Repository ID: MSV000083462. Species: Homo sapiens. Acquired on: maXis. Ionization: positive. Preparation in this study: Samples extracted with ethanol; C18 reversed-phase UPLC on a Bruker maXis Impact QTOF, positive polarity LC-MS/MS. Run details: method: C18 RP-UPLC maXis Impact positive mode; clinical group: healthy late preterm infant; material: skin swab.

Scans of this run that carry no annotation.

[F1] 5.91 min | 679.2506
Intense: 365.136, 337.105
Moderate: 366.140, 338.111
Faint: 367.145, 339.106

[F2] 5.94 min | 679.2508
Intense: 365.136, 337.105
Moderate: 366.140, 338.109
Faint: 367.140, 339.115

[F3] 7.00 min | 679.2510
Intense: 365.137, 337.105
Moderate: 366.140, 338.111
Faint: 677.405

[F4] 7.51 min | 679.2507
Intense: 365.137, 337.106
Moderate: 366.140, 338.107
Faint: 367.146

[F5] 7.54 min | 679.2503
Intense: 365.136, 337.105
Moderate: 366.138, 338.109

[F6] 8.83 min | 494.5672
Intense: 494.566
Faint: 404.701

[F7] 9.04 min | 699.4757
Intense: 384.326, 699.481, 401.354
Moderate: 665.599, 385.326, 337.105, 666.602, 402.362, 355.299, 117.093, 131.086, 365.122

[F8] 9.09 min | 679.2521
Intense: 365.136, 337.106
Moderate: 366.141, 645.632, 381.385, 338.108, 646.630
Faint: 382.392, 367.141, 677.398, 364.350, 663.648

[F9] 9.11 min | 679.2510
Intense: 365.136, 337.104
Moderate: 381.386, 366.140, 645.629, 338.109, 646.626
Faint: 364.356, 382.391, 367.138

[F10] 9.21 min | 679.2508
Intense: 365.137, 337.105
Moderate: 366.137, 381.385, 645.633, 338.107
Faint: 661.621, 646.633, 677.410, 367.151, 663.631, 366.081, 364.358

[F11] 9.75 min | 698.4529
Intense: 622.029
Moderate: 337.106, 623.032, 124.088, 365.137
Faint: 338.109, 261.896, 149.061, 624.034, 163.077

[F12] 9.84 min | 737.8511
Intense: 184.075
Moderate: 467.309, 380.247, 409.268, 438.292, 525.352, 554.372, 496.333, 467.814, 389.251, 438.794, 175.135, 447.292, 505.332, 496.831, 117.090, 351.223, 400.259, 554.876, 409.766, 437.280, 497.342
